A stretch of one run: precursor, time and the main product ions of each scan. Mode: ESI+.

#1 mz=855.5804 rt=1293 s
[90.9763, 21],
[226.9524, 33],
[362.9283, 14],
[441.2971, 18],
[789.5332, 15],
[853.5892, 15],
[855.5793, 1000]

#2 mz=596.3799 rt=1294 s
[226.9518, 11],
[337.3089, 7],
[561.3633, 7],
[573.3541, 8],
[573.6895, 7],
[593.8833, 8],
[596.3808, 1000]

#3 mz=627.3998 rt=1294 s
[197.0785, 18],
[226.9509, 15],
[596.3805, 97],
[596.8818, 40],
[597.3875, 14],
[625.3965, 16],
[627.4002, 1000]

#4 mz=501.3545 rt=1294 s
[90.9766, 156],
[158.9639, 174],
[226.9515, 390],
[501.3546, 1000]

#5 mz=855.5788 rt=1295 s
[90.9759, 33],
[219.0598, 39],
[226.9514, 58],
[441.2977, 29],
[650.4425, 24],
[789.5354, 24],
[853.5969, 35],
[855.5782, 1000]

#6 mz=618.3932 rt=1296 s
[226.9513, 13],
[582.3712, 13],
[582.8739, 12],
[583.3771, 12],
[616.3957, 29],
[618.3944, 1000]

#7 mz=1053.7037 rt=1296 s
[90.9765, 12],
[219.0600, 12],
[226.9516, 16],
[771.4492, 19],
[815.5486, 20],
[887.5681, 24],
[1051.6874, 18],
[1053.7030, 1000]

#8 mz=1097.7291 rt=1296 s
[90.9768, 18],
[226.9514, 31],
[815.4788, 20],
[859.5717, 34],
[860.5765, 23],
[931.5974, 24],
[1095.7025, 20],
[1097.7294, 1000]

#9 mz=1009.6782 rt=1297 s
[90.9768, 13],
[158.9644, 15],
[226.9504, 24],
[843.5416, 14],
[1007.6589, 16],
[1009.6783, 1000]

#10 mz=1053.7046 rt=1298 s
[90.9766, 26],
[226.9537, 28],
[1051.6798, 27],
[1053.7031, 1000]

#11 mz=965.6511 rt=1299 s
[90.9765, 17],
[226.9521, 24],
[963.6196, 15],
[965.6502, 1000]

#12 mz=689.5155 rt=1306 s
[686.9554, 118],
[687.4601, 66],
[687.9437, 34],
[689.5153, 1000]

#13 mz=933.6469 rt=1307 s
[226.9514, 55],
[931.6314, 111],
[933.6460, 1000]

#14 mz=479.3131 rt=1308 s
[479.3123, 1000]

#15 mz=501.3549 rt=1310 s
[90.9765, 62],
[158.9636, 77],
[226.9517, 173],
[499.3402, 63],
[501.3546, 1000]

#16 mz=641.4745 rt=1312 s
[211.0942, 113],
[610.4037, 75],
[610.9059, 32],
[638.9095, 50],
[639.4076, 103],
[639.9066, 81],
[641.4738, 1000]

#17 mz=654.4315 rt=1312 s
[90.9757, 12],
[226.9514, 18],
[619.4097, 12],
[620.4170, 23],
[620.9194, 16],
[621.4207, 11],
[651.9340, 28],
[652.4180, 22],
[652.9193, 18],
[654.4301, 1000]

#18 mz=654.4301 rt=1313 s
[226.9520, 18],
[619.4080, 11],
[620.4155, 19],
[620.9194, 10],
[651.9358, 23],
[652.4158, 24],
[652.9205, 15],
[654.4304, 1000]

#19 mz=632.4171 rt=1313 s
[90.9767, 99],
[158.9655, 17],
[226.9518, 207],
[294.9388, 20],
[362.9269, 50],
[598.4037, 13],
[629.9243, 28],
[630.4226, 21],
[630.5001, 14],
[630.9043, 21],
[632.4178, 1000]

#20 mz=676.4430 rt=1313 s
[90.9771, 18],
[129.9879, 14],
[226.9519, 20],
[265.9629, 20],
[640.4153, 13],
[641.4244, 25],
[641.9246, 17],
[642.4277, 18],
[642.9300, 17],
[673.9490, 32],
[674.4466, 28],
[674.5213, 13],
[674.9337, 19],
[676.4437, 1000]

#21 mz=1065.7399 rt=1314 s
[90.9772, 14],
[226.9513, 20],
[769.5059, 16],
[770.5037, 10],
[785.4946, 15],
[841.5249, 18],
[842.5293, 11],
[1063.2754, 12],
[1063.7200, 23],
[1063.7729, 13],
[1065.7402, 1000]

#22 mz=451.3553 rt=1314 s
[451.3549, 1000]

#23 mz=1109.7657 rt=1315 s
[90.9768, 27],
[158.9638, 19],
[226.9523, 31],
[813.5322, 35],
[814.5322, 14],
[829.5308, 27],
[830.5292, 16],
[885.5513, 27],
[886.5594, 14],
[1107.7517, 50],
[1109.7662, 1000]

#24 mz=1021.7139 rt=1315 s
[158.9634, 11],
[226.9520, 16],
[725.4829, 13],
[797.5042, 11],
[1019.6923, 30],
[1021.7141, 1000]

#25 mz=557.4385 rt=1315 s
[226.9512, 14],
[555.4227, 14],
[557.4379, 1000]

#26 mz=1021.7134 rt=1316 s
[226.9525, 11],
[725.4796, 10],
[797.4995, 13],
[798.4999, 11],
[1019.6948, 41],
[1021.7140, 1000]

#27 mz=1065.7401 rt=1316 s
[226.9523, 10],
[769.5042, 22],
[770.5061, 12],
[785.4940, 20],
[841.5231, 18],
[842.5303, 11],
[1063.2721, 14],
[1063.7220, 65],
[1063.7740, 13],
[1065.7394, 1000]

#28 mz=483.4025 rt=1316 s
[481.3495, 149],
[483.4021, 1000]

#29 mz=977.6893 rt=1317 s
[90.9762, 23],
[226.9514, 32],
[430.9135, 16],
[975.6688, 38],
[977.6880, 1000]

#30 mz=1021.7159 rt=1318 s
[226.9506, 14],
[1019.6961, 68],
[1021.7148, 1000]

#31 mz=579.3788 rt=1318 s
[578.3690, 16],
[578.8738, 15],
[579.3785, 1000]

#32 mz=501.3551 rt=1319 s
[90.9766, 57],
[158.9637, 57],
[226.9522, 123],
[499.3398, 40],
[501.3546, 1000]

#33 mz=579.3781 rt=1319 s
[578.3683, 14],
[579.3786, 1000]

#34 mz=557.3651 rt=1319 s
[226.9513, 11],
[557.3646, 1000]

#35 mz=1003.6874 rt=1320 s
[90.9765, 12],
[226.9520, 15],
[721.4345, 12],
[793.4524, 11],
[1001.6683, 17],
[1003.6882, 1000]

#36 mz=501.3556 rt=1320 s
[90.9770, 46],
[158.9649, 41],
[226.9519, 117],
[465.3934, 10],
[499.3387, 12],
[501.3552, 1000]

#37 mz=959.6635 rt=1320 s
[90.9765, 12],
[158.9645, 8],
[226.9510, 18],
[815.5477, 9],
[957.6425, 9],
[959.6625, 1000]

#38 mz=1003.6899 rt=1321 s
[90.9766, 27],
[226.9522, 24],
[1001.6556, 29],
[1003.6876, 1000]

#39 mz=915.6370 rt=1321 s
[90.9764, 8],
[226.9517, 13],
[362.9225, 8],
[915.6362, 1000]

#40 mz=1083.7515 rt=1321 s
[90.9769, 16],
[158.9647, 12],
[226.9519, 16],
[771.5219, 41],
[772.5239, 16],
[801.4927, 12],
[843.5421, 27],
[844.5451, 16],
[943.6274, 15],
[944.6343, 11],
[957.6456, 12],
[969.6419, 18],
[970.6527, 16],
[983.6645, 13],
[984.6611, 9],
[1081.7327, 229],
[1083.7498, 1000]

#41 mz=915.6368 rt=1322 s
[90.9768, 12],
[226.9520, 32],
[633.3801, 12],
[915.6369, 1000]

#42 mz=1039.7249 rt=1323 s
[90.9764, 23],
[158.9644, 26],
[226.9521, 26],
[362.9263, 13],
[430.9141, 19],
[727.4965, 25],
[799.5157, 26],
[800.5215, 17],
[1037.7087, 334],
[1039.7246, 1000]

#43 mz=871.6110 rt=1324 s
[90.9768, 15],
[226.9522, 25],
[871.6099, 1000]

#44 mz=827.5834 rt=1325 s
[90.9766, 15],
[226.9512, 24],
[827.5833, 1000]

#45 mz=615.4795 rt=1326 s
[597.3951, 23],
[597.8978, 25],
[613.4242, 44],
[615.4792, 1000]

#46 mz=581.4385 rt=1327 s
[226.9512, 48],
[242.9248, 51],
[579.3788, 38],
[579.8788, 61],
[581.4374, 1000]

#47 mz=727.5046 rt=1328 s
[226.9514, 17],
[685.4481, 23],
[685.9486, 14],
[725.4124, 11],
[725.4509, 56],
[725.9525, 53],
[727.5058, 1000]

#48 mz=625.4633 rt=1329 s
[226.9507, 24],
[584.3893, 20],
[623.4095, 22],
[623.9059, 19],
[625.4636, 1000]

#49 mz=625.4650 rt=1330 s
[226.9506, 29],
[625.4642, 1000]

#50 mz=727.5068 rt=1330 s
[226.9517, 9],
[685.4499, 16],
[685.9523, 11],
[725.4152, 9],
[725.4490, 29],
[725.9499, 27],
[727.5060, 1000]

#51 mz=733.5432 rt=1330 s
[90.9764, 22],
[226.9514, 34],
[698.4517, 21],
[730.9802, 41],
[731.4806, 25],
[731.5596, 20],
[731.9824, 16],
[733.5417, 1000]

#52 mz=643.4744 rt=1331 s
[609.3932, 12],
[609.8972, 11],
[610.4001, 16],
[640.9163, 104],
[641.4209, 163],
[641.4719, 11],
[641.9228, 125],
[643.4741, 1000]

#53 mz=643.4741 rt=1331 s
[226.9518, 7],
[609.3917, 11],
[609.8953, 7],
[610.4026, 11],
[610.9061, 9],
[611.4095, 10],
[640.9149, 75],
[641.4201, 114],
[641.9229, 92],
[643.4736, 1000]

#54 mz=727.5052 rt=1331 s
[685.4496, 15],
[685.9494, 9],
[725.4113, 11],
[725.4512, 18],
[725.9136, 16],
[725.9530, 11],
[727.5060, 1000]

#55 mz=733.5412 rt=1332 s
[226.9513, 46],
[694.9569, 40],
[698.4536, 50],
[730.9800, 78],
[731.4832, 63],
[731.5593, 28],
[733.5411, 1000]

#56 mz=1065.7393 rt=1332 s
[226.9508, 19],
[771.5205, 37],
[843.5403, 54],
[844.5456, 24],
[857.5574, 24],
[858.5574, 13],
[885.5911, 22],
[1063.2742, 17],
[1063.7228, 201],
[1063.7758, 28],
[1065.7386, 1000]

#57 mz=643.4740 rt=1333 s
[610.4037, 12],
[610.9055, 10],
[640.9158, 51],
[641.4195, 86],
[641.9230, 61],
[643.4745, 1000]

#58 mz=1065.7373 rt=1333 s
[771.5208, 30],
[772.5221, 13],
[843.5428, 47],
[844.5459, 27],
[845.5497, 14],
[857.5563, 22],
[1063.2758, 29],
[1063.7242, 139],
[1063.7760, 23],
[1065.7395, 1000]

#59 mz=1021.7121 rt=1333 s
[90.9769, 12],
[226.9518, 20],
[727.4974, 19],
[799.5146, 36],
[800.5202, 24],
[813.5324, 15],
[1019.6984, 180],
[1021.7131, 1000]

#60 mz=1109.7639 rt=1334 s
[90.9769, 38],
[158.9632, 29],
[226.9505, 49],
[430.9155, 21],
[566.8873, 17],
[815.5466, 31],
[816.5488, 19],
[887.5661, 55],
[888.5687, 35],
[901.5820, 17],
[902.5834, 17],
[1107.7471, 96],
[1109.7665, 1000]

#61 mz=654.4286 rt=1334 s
[618.9047, 11],
[619.4084, 11],
[620.4163, 22],
[620.9189, 18],
[651.9344, 22],
[652.4316, 15],
[654.4299, 1000]

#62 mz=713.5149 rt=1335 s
[115.1123, 11],
[676.9437, 25],
[677.4467, 15],
[677.9484, 11],
[711.1397, 12],
[711.4749, 12],
[713.5157, 1000]

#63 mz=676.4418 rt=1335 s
[90.9764, 14],
[226.9509, 23],
[265.9622, 31],
[640.9114, 13],
[641.4184, 19],
[642.4297, 31],
[642.9277, 19],
[673.9476, 26],
[674.4391, 17],
[674.5245, 23],
[676.4425, 1000]

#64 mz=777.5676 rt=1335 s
[90.9766, 26],
[226.9523, 34],
[676.4429, 20],
[677.4513, 16],
[775.0069, 18],
[775.5097, 18],
[775.5865, 85],
[777.5685, 1000]

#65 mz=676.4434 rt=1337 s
[90.9763, 18],
[129.9866, 14],
[226.9507, 19],
[265.9623, 32],
[640.4143, 20],
[640.9184, 18],
[641.4193, 14],
[642.4279, 42],
[642.9317, 33],
[643.4309, 23],
[673.9497, 34],
[674.4449, 22],
[674.5239, 23],
[676.4427, 1000]

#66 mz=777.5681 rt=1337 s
[90.9768, 41],
[226.9512, 43],
[742.4855, 36],
[775.0086, 39],
[775.5863, 158],
[777.5678, 1000]

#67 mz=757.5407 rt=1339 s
[226.9515, 13],
[720.9691, 10],
[755.5406, 7],
[757.5413, 1000]

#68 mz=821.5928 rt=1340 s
[226.9523, 20],
[757.5408, 25],
[789.5743, 17],
[819.5373, 18],
[821.5934, 1000]

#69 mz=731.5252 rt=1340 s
[699.4641, 5],
[728.9690, 12],
[729.4731, 13],
[729.9745, 12],
[731.5269, 1000]

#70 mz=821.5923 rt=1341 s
[226.9515, 34],
[757.5389, 42],
[819.5909, 32],
[821.5933, 1000]

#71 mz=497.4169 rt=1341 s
[90.9765, 169],
[158.9638, 170],
[226.9514, 417],
[495.4011, 26],
[497.4168, 1000]

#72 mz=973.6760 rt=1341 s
[90.9765, 147],
[158.9635, 89],
[226.9510, 86],
[362.9277, 69],
[430.9121, 140],
[971.6958, 154],
[973.6768, 1000]

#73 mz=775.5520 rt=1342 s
[226.9514, 10],
[742.4841, 9],
[742.9834, 7],
[772.9935, 13],
[773.5071, 29],
[773.9997, 23],
[775.5522, 1000]

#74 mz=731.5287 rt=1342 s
[90.9773, 5],
[226.9511, 5],
[699.4656, 7],
[728.9702, 20],
[729.4755, 29],
[729.9749, 14],
[731.5274, 1000]

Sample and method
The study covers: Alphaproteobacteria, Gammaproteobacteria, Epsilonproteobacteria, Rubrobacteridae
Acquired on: maXis
Run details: extract: acetone extract of biomass; method: C18 reversed phase, positive ESI, maXis QToF; material: bacterial cells
Dataset: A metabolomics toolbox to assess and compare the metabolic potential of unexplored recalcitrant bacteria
